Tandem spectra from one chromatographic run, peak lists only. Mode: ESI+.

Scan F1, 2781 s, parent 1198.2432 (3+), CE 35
951.232 <7>  1581.131 <13>  1590.151 <100>  1590.892 <5>
1692.706 <4>  1695.299 <4>  1984.677 <6>

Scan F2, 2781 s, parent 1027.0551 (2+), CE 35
508.161 <6>  607.375 <22>  625.283 <18>  714.969 <13>
715.581 <5>  846.534 <4>  912.051 <7>  1428.757 <100>
1429.850 <42>  1527.711 <12>  1528.836 <5>  1944.601 <14>
1964.215 <5>  1965.847 <5>  1967.529 <8>  1969.056 <12>
1980.076 <7>  1984.568 <6>  1986.533 <5>  1994.035 <7>

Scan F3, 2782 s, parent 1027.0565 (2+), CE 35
607.409 <11>  625.377 <8>  714.993 <7>  1428.741 <54>
1527.879 <6>  1871.012 <6>  1890.077 <21>  1895.056 <5>
1905.361 <4>  1909.801 <4>  1916.209 <19>  1945.272 <11>
1951.319 <7>  1960.661 <43>  1961.956 <13>  1967.656 <41>
1971.649 <7>  1976.298 <11>  1982.241 <49>  1990.308 <100>
1996.300 <6>  1997.841 <22>

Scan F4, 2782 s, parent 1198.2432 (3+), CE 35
731.891 <19>  1115.699 <20>  1124.407 <39>  1130.332 <21>
1268.424 <40>  1441.380 <20>  1521.459 <20>  1562.673 <29>
1568.154 <18>  1580.745 <61>  1589.665 <87>  1590.266 <42>
1820.079 <59>  1843.518 <30>  1896.212 <52>  1910.811 <52>
1916.653 <55>  1926.212 <49>  1932.731 <100>  1959.239 <91>
1962.281 <39>  1963.964 <31>  1968.463 <61>  1971.238 <34>
1977.678 <48>  1989.344 <50>  1991.409 <20>  1994.959 <31>

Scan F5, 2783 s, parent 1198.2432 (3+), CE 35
951.255 <5>  1007.126 <9>  1274.691 <5>  1581.063 <16>
1581.878 <5>  1590.175 <100>  1591.058 <5>  1692.706 <4>
1695.234 <8>  1950.661 <7>  1975.639 <12>  1987.600 <4>
1996.786 <6>

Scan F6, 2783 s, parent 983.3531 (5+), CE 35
742.508 <12>  864.209 <49>  898.841 <12>  913.173 <15>
937.481 <43>  941.658 <54>  955.763 <44>  960.187 <81>
1004.737 <25>  1011.805 <54>  1043.885 <92>  1066.281 <32>
1094.786 <14>  1108.534 <14>  1109.146 <11>  1119.206 <90>
1151.897 <100>  1152.751 <10>  1171.663 <48>  1217.064 <35>
1217.950 <11>  1255.004 <36>  1274.002 <43>  1954.488 <73>
1957.921 <14>  1965.629 <11>  1983.224 <45>  1999.019 <92>

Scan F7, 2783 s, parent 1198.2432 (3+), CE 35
1156.947 <11>  1177.432 <7>  1328.747 <8>  1837.983 <7>
1882.298 <17>  1901.838 <14>  1935.255 <11>  1940.334 <63>
1949.689 <38>  1950.924 <54>  1951.841 <12>  1953.484 <73>
1954.742 <8>  1966.865 <7>  1968.551 <13>  1971.865 <68>
1973.168 <25>  1977.046 <25>  1979.439 <17>  1980.987 <100>
1983.036 <21>  1985.655 <7>  1986.618 <21>  1987.886 <83>
1988.543 <7>  1989.479 <17>  1995.782 <47>  1999.440 <89>

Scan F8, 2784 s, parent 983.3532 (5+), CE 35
730.751 <28>  864.369 <29>  898.678 <13>  937.344 <35>
941.523 <55>  955.886 <30>  959.995 <90>  1004.791 <26>
1011.724 <34>  1043.938 <100>  1066.275 <21>  1094.736 <20>
1108.616 <14>  1112.246 <16>  1118.976 <77>  1151.837 <81>
1167.861 <14>  1171.617 <41>  1217.225 <28>  1254.777 <27>
1273.792 <27>  1864.381 <26>  1896.943 <15>  1951.349 <25>
1979.034 <22>  1986.604 <40>  1992.784 <35>  1999.287 <33>

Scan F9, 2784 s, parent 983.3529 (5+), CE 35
742.345 <13>  864.327 <45>  937.435 <54>  941.564 <79>
955.795 <60>  960.179 <100>  1004.981 <29>  1011.811 <40>
1043.940 <92>  1058.246 <22>  1066.274 <42>  1094.565 <16>
1108.956 <37>  1119.233 <100>  1151.738 <81>  1152.379 <15>
1171.711 <48>  1217.193 <41>  1255.021 <37>  1273.687 <16>
1274.317 <29>  1339.420 <12>  1943.990 <14>  1952.603 <11>
1962.121 <27>  1977.805 <12>  1992.367 <19>  1999.310 <11>

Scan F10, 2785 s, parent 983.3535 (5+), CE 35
799.868 <12>  864.232 <32>  898.653 <15>  913.193 <16>
937.459 <41>  941.377 <48>  955.584 <32>  960.089 <55>
1004.623 <14>  1011.857 <23>  1043.861 <63>  1058.025 <12>
1066.212 <15>  1094.714 <17>  1108.882 <22>  1118.989 <57>
1151.812 <100>  1171.745 <18>  1217.133 <28>  1254.897 <40>
1273.840 <21>  1950.004 <27>  1957.441 <20>  1975.750 <92>
1979.878 <38>  1980.516 <37>  1983.766 <9>  1991.116 <59>

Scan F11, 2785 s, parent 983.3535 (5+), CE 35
730.906 <13>  742.371 <18>  864.342 <77>  898.624 <11>
913.281 <16>  937.436 <42>  941.649 <100>  956.084 <48>
960.193 <97>  1004.802 <31>  1011.896 <50>  1043.971 <94>
1058.161 <14>  1066.335 <37>  1094.778 <20>  1108.691 <17>
1109.446 <12>  1119.254 <100>  1151.782 <89>  1152.502 <43>
1171.320 <16>  1171.936 <71>  1217.285 <52>  1254.929 <62>
1274.188 <47>  1953.856 <13>  1979.596 <13>  1997.852 <28>

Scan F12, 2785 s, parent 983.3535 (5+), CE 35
800.067 <7>  843.311 <11>  937.556 <19>  941.653 <12>
949.952 <19>  1004.699 <13>  1123.813 <13>  1151.883 <9>
1167.511 <10>  1171.416 <18>  1854.178 <50>  1879.800 <31>
1942.820 <6>  1953.119 <88>  1955.965 <18>  1958.164 <53>
1959.185 <37>  1961.755 <100>  1967.721 <9>  1969.325 <9>
1970.787 <16>  1982.083 <73>  1983.184 <26>  1985.616 <61>
1986.693 <16>  1988.322 <6>  1995.107 <12>  1998.007 <11>

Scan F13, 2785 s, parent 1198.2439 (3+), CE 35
1109.734 <8>  1199.858 <7>  1455.029 <5>  1788.900 <10>
1873.839 <12>  1894.848 <11>  1903.016 <4>  1906.865 <7>
1928.891 <15>  1936.909 <9>  1939.620 <5>  1960.600 <23>
1962.581 <10>  1963.186 <6>  1967.777 <64>  1968.728 <5>
1971.106 <45>  1972.929 <6>  1977.448 <13>  1985.777 <100>

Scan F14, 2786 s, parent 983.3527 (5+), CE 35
864.237 <30>  898.723 <13>  937.305 <62>  941.563 <53>
955.740 <50>  960.006 <53>  960.978 <18>  1004.823 <16>
1011.842 <51>  1043.824 <100>  1066.184 <24>  1094.802 <20>
1119.118 <75>  1151.837 <79>  1171.583 <53>  1217.076 <26>
1255.000 <18>  1273.970 <35>  1912.942 <75>  1915.145 <15>
1916.036 <18>  1920.607 <16>  1941.115 <78>  1963.789 <21>
1971.356 <66>  1980.983 <27>  1996.688 <35>  1999.318 <13>

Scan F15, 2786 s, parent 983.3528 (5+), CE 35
742.508 <20>  864.264 <36>  898.887 <14>  913.088 <16>
936.702 <13>  937.536 <39>  941.514 <44>  955.714 <55>
960.058 <98>  1004.921 <20>  1011.858 <42>  1043.764 <76>
1058.238 <17>  1066.100 <27>  1108.971 <20>  1119.109 <59>
1151.902 <100>  1152.859 <14>  1171.589 <55>  1217.309 <51>
1255.259 <26>  1274.009 <39>  1901.036 <20>  1918.020 <25>
1935.136 <13>  1940.306 <18>  1953.591 <23>  1970.245 <14>

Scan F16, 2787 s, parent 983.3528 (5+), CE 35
730.931 <9>  742.467 <14>  800.075 <11>  864.214 <36>
898.656 <11>  913.411 <12>  937.608 <45>  941.642 <66>
955.827 <44>  960.166 <82>  1004.850 <20>  1011.939 <41>
1043.934 <73>  1058.226 <15>  1066.431 <26>  1094.835 <15>
1109.055 <18>  1119.342 <73>  1152.043 <100>  1171.773 <43>
1217.321 <38>  1254.891 <24>  1255.522 <19>  1274.232 <22>
1926.282 <10>  1959.294 <11>  1983.040 <11>  1987.362 <16>

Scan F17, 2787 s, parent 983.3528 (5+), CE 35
971.899 <4>  1812.388 <8>  1855.270 <10>  1858.610 <35>
1867.777 <25>  1877.123 <10>  1887.161 <5>  1888.828 <9>
1906.231 <36>  1912.576 <6>  1926.103 <4>  1935.242 <4>
1937.306 <5>  1948.749 <7>  1953.092 <14>  1965.302 <18>
1968.597 <17>  1983.249 <30>  1985.744 <100>  1995.241 <8>
1996.743 <24>

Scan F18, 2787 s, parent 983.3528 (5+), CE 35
730.860 <12>  742.419 <14>  759.098 <10>  864.306 <49>
898.651 <11>  937.667 <31>  941.613 <68>  955.816 <42>
960.243 <100>  1004.823 <13>  1011.928 <34>  1043.578 <17>
1044.218 <56>  1058.383 <11>  1066.260 <29>  1094.742 <12>
1108.859 <15>  1109.555 <12>  1119.416 <73>  1151.788 <63>
1152.463 <58>  1171.844 <63>  1217.805 <23>  1255.181 <36>
1274.097 <34>  1962.760 <10>  1976.687 <43>  1992.943 <23>

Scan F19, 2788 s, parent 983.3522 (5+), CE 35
742.333 <16>  864.267 <58>  898.688 <16>  913.360 <13>
937.504 <40>  941.644 <40>  955.823 <45>  960.147 <100>
1005.079 <26>  1011.884 <51>  1043.949 <89>  1058.127 <14>
1066.316 <30>  1108.996 <28>  1119.236 <79>  1151.842 <79>
1152.538 <35>  1171.867 <64>  1217.322 <43>  1255.026 <40>
1274.129 <34>  1921.819 <20>  1967.226 <14>  1974.991 <15>
1985.870 <57>  1989.769 <11>  1996.346 <18>  1997.531 <60>

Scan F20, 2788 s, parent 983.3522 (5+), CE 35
1171.619 <6>  1876.839 <6>  1901.865 <36>  1922.612 <4>
1925.070 <28>  1928.419 <8>  1940.767 <7>  1943.680 <100>
1951.093 <20>  1953.427 <15>  1955.474 <15>  1960.433 <17>
1969.602 <4>  1974.604 <6>  1975.920 <19>  1977.216 <9>
1982.486 <39>  1998.709 <68>

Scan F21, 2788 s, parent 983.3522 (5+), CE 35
632.944 <11>  730.900 <16>  742.415 <15>  864.385 <45>
898.690 <20>  913.248 <26>  937.625 <49>  941.710 <62>
956.022 <57>  960.343 <100>  1005.028 <22>  1011.968 <28>
1043.956 <95>  1066.301 <33>  1094.737 <16>  1109.285 <23>
1112.376 <9>  1119.363 <66>  1151.813 <61>  1152.579 <49>
1171.905 <74>  1217.380 <44>  1254.837 <19>  1255.542 <27>
1274.182 <50>  1461.226 <9>  1958.197 <9>  1990.726 <19>

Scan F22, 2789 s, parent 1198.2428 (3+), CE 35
1085.008 <11>  1175.807 <11>  1272.408 <11>  1321.013 <16>
1338.203 <13>  1785.494 <12>  1814.603 <13>  1876.767 <20>
1892.885 <12>  1900.062 <15>  1916.959 <12>  1933.737 <23>
1948.752 <19>  1957.093 <78>  1958.845 <87>  1964.550 <42>
1965.258 <18>  1967.456 <68>  1971.625 <19>  1973.100 <15>
1977.720 <100>  1980.467 <32>  1981.492 <20>  1982.359 <11>
1985.815 <52>  1986.860 <65>  1988.423 <65>  1989.558 <25>

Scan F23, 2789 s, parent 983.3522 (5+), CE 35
731.198 <13>  742.461 <15>  864.485 <47>  898.666 <15>
913.575 <24>  937.806 <56>  941.749 <81>  955.365 <17>
956.070 <45>  960.410 <96>  1005.068 <32>  1011.660 <12>
1012.293 <37>  1044.157 <100>  1066.450 <28>  1094.735 <15>
1108.847 <14>  1109.558 <14>  1119.534 <71>  1152.055 <95>
1152.837 <39>  1171.967 <72>  1217.354 <34>  1218.124 <17>
1255.227 <38>  1274.273 <45>  1969.850 <14>  1997.658 <13>

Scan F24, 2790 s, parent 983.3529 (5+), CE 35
731.053 <12>  864.415 <55>  898.631 <14>  913.182 <23>
937.456 <48>  941.668 <55>  955.943 <53>  960.256 <100>
1004.942 <23>  1011.872 <24>  1044.038 <72>  1066.372 <29>
1094.823 <15>  1109.020 <14>  1119.299 <89>  1151.649 <30>
1152.377 <94>  1171.994 <57>  1217.289 <29>  1217.913 <15>
1254.879 <14>  1255.542 <13>  1274.059 <16>  1931.239 <12>
1985.594 <38>  1991.103 <25>  1997.831 <40>  1998.950 <27>

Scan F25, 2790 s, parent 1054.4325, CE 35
916.006 <38>  916.762 <34>  918.172 <32>  985.788 <27>
986.951 <100>  1036.416 <36>  1037.476 <87>  1038.615 <54>

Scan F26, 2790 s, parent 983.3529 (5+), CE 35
742.444 <17>  864.434 <37>  898.622 <15>  913.437 <24>
937.780 <53>  941.746 <60>  955.940 <45>  960.404 <81>
1005.124 <29>  1012.056 <40>  1044.140 <90>  1058.362 <17>
1066.480 <29>  1109.337 <15>  1119.489 <96>  1152.049 <90>
1152.848 <25>  1171.947 <58>  1217.559 <43>  1254.857 <30>
1255.624 <30>  1274.216 <37>  1274.928 <14>  1878.245 <23>
1892.332 <17>  1989.004 <22>  1989.678 <16>  1999.445 <100>

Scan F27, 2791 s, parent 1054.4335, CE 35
527.285 <57>  549.852 <54>  813.267 <55>  975.201 <100>

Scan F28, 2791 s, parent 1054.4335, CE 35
941.399 <53>  986.850 <51>  992.362 <44>  1006.787 <60>
1019.483 <25>  1023.628 <44>  1025.241 <33>  1033.026 <26>
1037.115 <24>  1037.840 <100>

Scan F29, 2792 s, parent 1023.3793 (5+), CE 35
810.306 <7>  973.340 <9>  977.680 <10>  1000.046 <30>
1003.700 <9>  1055.078 <10>  1093.977 <8>  1169.077 <8>
1218.607 <15>  1790.719 <36>  1853.926 <8>  1858.930 <9>
1896.035 <100>  1905.174 <48>  1927.110 <10>  1953.569 <75>
1954.770 <8>  1956.347 <7>  1960.303 <81>  1975.523 <17>
1978.035 <8>  1978.908 <17>  1982.713 <6>  1988.468 <21>
1994.765 <8>  1996.917 <21>  1997.602 <7>  1999.341 <11>

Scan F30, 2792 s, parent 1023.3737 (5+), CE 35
973.704 <7>  977.568 <14>  991.814 <16>  1000.315 <33>
1006.084 <7>  1041.495 <6>  1079.038 <7>  1087.314 <6>
1093.921 <18>  1094.906 <9>  1169.458 <25>  1218.837 <16>
1221.934 <21>  1283.989 <12>  1284.802 <10>  1801.782 <6>
1901.146 <7>  1913.298 <9>  1933.358 <23>  1936.087 <8>
1941.881 <6>  1973.632 <13>  1981.455 <12>  1985.314 <9>
1986.069 <7>  1987.936 <21>  1993.109 <75>  1998.198 <100>

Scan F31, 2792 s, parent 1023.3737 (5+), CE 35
1325.633 <4>  1859.967 <4>  1915.760 <100>  1925.465 <9>
1933.251 <16>  1934.330 <5>  1936.464 <8>  1951.253 <4>
1958.276 <4>  1962.102 <10>  1964.448 <11>  1986.144 <5>
1987.286 <7>  1992.370 <6>  1993.317 <24>  1995.796 <6>
1999.183 <7>  1999.965 <11>

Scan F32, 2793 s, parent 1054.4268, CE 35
531.272 <32>  862.327 <41>  874.688 <59>  878.538 <24>
941.797 <45>  942.838 <32>  1031.543 <77>  1037.895 <100>

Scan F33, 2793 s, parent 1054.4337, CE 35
424.350 <64>  835.580 <95>  846.210 <83>  965.873 <76>
970.831 <84>  983.208 <77>  986.559 <100>

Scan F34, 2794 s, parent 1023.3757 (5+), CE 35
914.337 <48>  991.395 <37>  1000.380 <17>  1005.791 <20>
1078.499 <17>  1093.829 <27>  1094.791 <21>  1108.193 <27>
1133.156 <17>  1168.883 <47>  1218.504 <41>  1221.600 <35>
1321.742 <15>  1884.597 <18>  1899.625 <71>  1928.783 <97>
1933.648 <15>  1947.235 <22>  1951.265 <23>  1956.680 <68>
1962.288 <21>  1975.156 <15>  1976.269 <65>  1978.857 <20>
1981.130 <100>  1983.483 <71>  1984.138 <18>  1995.250 <30>

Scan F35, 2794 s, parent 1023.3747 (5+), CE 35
983.866 <5>  1081.702 <4>  1199.409 <6>  1600.115 <5>
1775.275 <12>  1789.207 <4>  1811.682 <4>  1857.899 <5>
1933.553 <7>  1943.846 <5>  1951.332 <100>  1954.536 <7>
1957.348 <11>  1963.153 <4>  1965.183 <17>  1967.103 <49>
1968.797 <70>  1974.493 <63>  1980.764 <85>  1981.536 <5>
1988.368 <13>  1995.434 <22>  1997.381 <18>  1998.804 <5>

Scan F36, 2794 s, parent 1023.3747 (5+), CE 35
914.360 <32>  977.717 <55>  991.666 <45>  1000.307 <89>
1006.085 <55>  1055.050 <53>  1079.105 <28>  1094.089 <100>
1132.915 <40>  1151.856 <22>  1169.359 <53>  1175.883 <64>
1218.777 <94>  1221.827 <45>  1284.383 <37>  1322.218 <36>
1341.001 <22>  1727.825 <35>  1892.131 <64>  1904.070 <81>
1927.770 <36>  1929.641 <25>  1964.942 <53>  1986.886 <24>
1989.466 <24>  1991.049 <95>  1993.054 <58>  1994.472 <86>

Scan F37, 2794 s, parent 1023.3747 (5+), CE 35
742.461 <9>  850.036 <8>  898.591 <11>  914.341 <40>
977.810 <43>  991.701 <60>  1000.325 <75>  1006.089 <30>
1040.824 <10>  1054.934 <48>  1078.853 <28>  1094.211 <100>
1132.841 <15>  1151.755 <18>  1169.353 <97>  1175.758 <20>
1176.403 <13>  1218.820 <72>  1221.939 <77>  1222.645 <9>
1284.346 <34>  1322.033 <26>  1340.778 <32>  1949.019 <55>
1974.861 <12>  1976.446 <8>  1994.388 <31>  1996.918 <9>

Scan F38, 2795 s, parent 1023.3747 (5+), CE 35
918.521 <8>  963.105 <8>  977.442 <20>  991.437 <20>
992.579 <8>  994.754 <19>  995.656 <12>  1000.214 <34>
1055.525 <16>  1093.866 <22>  1107.927 <12>  1132.784 <14>
1169.117 <11>  1218.348 <15>  1221.537 <8>  1321.725 <16>
1815.209 <8>  1853.109 <10>  1868.848 <13>  1893.281 <14>
1894.320 <61>  1946.183 <8>  1948.374 <13>  1969.322 <8>
1980.689 <11>  1984.304 <100>  1993.854 <14>  1999.044 <22>

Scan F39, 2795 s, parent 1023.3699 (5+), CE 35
914.462 <27>  963.206 <15>  977.548 <46>  984.676 <11>
991.439 <25>  1000.252 <69>  1005.564 <28>  1054.818 <18>
1078.743 <26>  1093.917 <54>  1133.003 <37>  1151.737 <14>
1169.150 <50>  1175.390 <20>  1218.664 <37>  1221.750 <50>
1284.175 <34>  1321.844 <16>  1919.946 <11>  1928.091 <25>
1938.061 <15>  1939.443 <43>  1951.049 <28>  1963.036 <18>
1966.605 <11>  1970.827 <19>  1980.747 <100>  1996.598 <45>

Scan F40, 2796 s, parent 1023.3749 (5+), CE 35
1169.130 <4>  1882.899 <5>  1906.165 <8>  1914.216 <100>
1916.064 <10>  1931.610 <8>  1942.866 <6>  1949.443 <17>
1971.213 <15>  1975.189 <10>  1976.326 <45>  1978.012 <5>
1978.921 <48>  1985.541 <8>  1986.509 <58>  1989.269 <13>
1990.967 <23>  1995.383 <21>  1999.297 <6>

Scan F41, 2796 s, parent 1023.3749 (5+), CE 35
850.103 <10>  898.617 <8>  914.290 <50>  963.359 <18>
977.633 <46>  991.594 <32>  1000.248 <74>  1005.782 <34>
1054.919 <39>  1078.530 <18>  1094.070 <100>  1095.407 <9>
1108.388 <7>  1132.896 <17>  1151.819 <20>  1169.333 <64>
1175.699 <24>  1218.591 <43>  1221.703 <35>  1222.341 <14>
1284.158 <36>  1321.878 <22>  1340.918 <27>  1906.238 <28>
1931.422 <15>  1956.647 <15>  1973.565 <64>  1974.585 <11>

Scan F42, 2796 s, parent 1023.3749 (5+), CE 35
1011.808 <11>  1045.722 <8>  1128.455 <30>  1151.332 <13>
1751.639 <12>  1782.895 <10>  1864.747 <8>  1869.670 <11>
1881.511 <23>  1890.422 <18>  1909.399 <14>  1930.717 <22>
1945.411 <15>  1949.633 <27>  1954.280 <23>  1956.589 <10>
1964.335 <34>  1965.175 <35>  1965.990 <15>  1972.665 <10>
1977.260 <31>  1984.116 <10>  1985.822 <100>  1989.683 <19>
1990.758 <18>  1991.639 <41>  1997.840 <67>  1998.888 <7>

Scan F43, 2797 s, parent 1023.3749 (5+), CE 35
742.469 <11>  914.458 <35>  963.411 <17>  977.726 <54>
991.750 <64>  1000.310 <62>  1005.989 <40>  1041.016 <11>
1055.178 <38>  1078.748 <29>  1094.122 <100>  1133.025 <27>
1151.726 <14>  1152.760 <13>  1169.480 <82>  1175.807 <17>
1218.530 <41>  1219.209 <32>  1222.043 <53>  1283.804 <14>
1284.612 <15>  1321.958 <34>  1340.954 <25>  1904.456 <18>
1924.419 <23>  1947.323 <13>  1979.738 <11>  1999.571 <90>

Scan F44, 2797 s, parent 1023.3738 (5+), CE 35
1146.530 <5>  1732.914 <4>  1875.994 <9>  1885.220 <9>
1892.225 <13>  1901.076 <9>  1917.630 <8>  1923.366 <8>
1924.233 <9>  1926.401 <9>  1931.259 <8>  1934.438 <9>
1939.341 <9>  1940.369 <45>  1944.194 <17>  1953.434 <12>
1967.414 <12>  1970.721 <8>  1974.922 <10>  1976.039 <8>
1987.314 <6>  1988.517 <6>  1989.321 <100>  1997.958 <7>

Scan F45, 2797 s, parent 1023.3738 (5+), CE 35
849.829 <9>  914.568 <36>  963.539 <10>  977.700 <61>
991.711 <33>  1000.311 <73>  1005.971 <62>  1054.982 <40>
1078.573 <27>  1079.331 <9>  1094.195 <100>  1132.829 <17>
1151.775 <9>  1169.341 <83>  1176.059 <15>  1218.480 <17>
1219.105 <50>  1221.915 <45>  1284.319 <32>  1321.916 <26>
1340.978 <35>  1801.866 <11>  1889.029 <10>  1914.462 <11>
1933.272 <8>  1954.935 <12>  1967.580 <11>  1976.444 <25>

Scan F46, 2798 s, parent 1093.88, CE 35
719.531 <43>  819.602 <43>  836.708 <43>  847.473 <47>
881.760 <27>  932.838 <42>  949.729 <32>  953.997 <31>
963.174 <26>  977.728 <21>  979.059 <20>  995.793 <95>
1003.429 <18>  1007.149 <18>  1061.151 <24>  1076.752 <100>
1077.778 <36>

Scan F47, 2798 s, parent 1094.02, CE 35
819.465 <20>  847.643 <30>  881.780 <62>  932.600 <31>
949.676 <23>  977.730 <44>  995.656 <100>  1046.034 <19>
1060.545 <17>  1076.755 <23>

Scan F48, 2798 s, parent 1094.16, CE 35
637.307 <23>  706.234 <12>  724.509 <13>  792.205 <12>
819.555 <20>  847.687 <15>  939.641 <11>  949.784 <15>
977.622 <27>  985.602 <13>  995.627 <100>  1032.578 <17>
1056.608 <16>  1060.626 <18>  1062.510 <17>  1076.575 <19>
1082.718 <16>

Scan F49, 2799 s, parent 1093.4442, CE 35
609.565 <12>  637.560 <16>  654.428 <13>  788.065 <10>
819.623 <13>  864.620 <11>  881.704 <21>  932.815 <12>
949.734 <16>  955.352 <12>  977.561 <45>  995.643 <100>
1025.573 <11>  1031.499 <14>  1032.514 <15>  1045.599 <10>
1057.029 <11>  1060.452 <10>  1065.199 <15>  1077.039 <24>
1078.009 <14>

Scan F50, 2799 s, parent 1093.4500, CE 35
353.581 <7>  567.514 <9>  637.590 <11>  654.469 <8>
821.660 <7>  822.624 <9>  836.649 <11>  847.382 <13>
932.772 <16>  949.651 <21>  960.760 <10>  977.728 <24>
995.651 <100>  1007.411 <13>  1039.739 <7>  1076.745 <28>
1077.568 <22>  1079.528 <14>

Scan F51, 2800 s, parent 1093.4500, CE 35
819.672 <23>  847.643 <27>  995.698 <37>  1027.617 <16>
1032.596 <40>  1046.168 <17>  1054.207 <22>  1060.811 <88>
1065.187 <42>  1072.469 <22>  1076.351 <25>  1077.131 <100>

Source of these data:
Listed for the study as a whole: food metagenome, blank sample
Mass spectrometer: LTQ-FT (Thermo Fisher Scientific)
Sample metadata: organism: food metagenome; food: Pork hum
Data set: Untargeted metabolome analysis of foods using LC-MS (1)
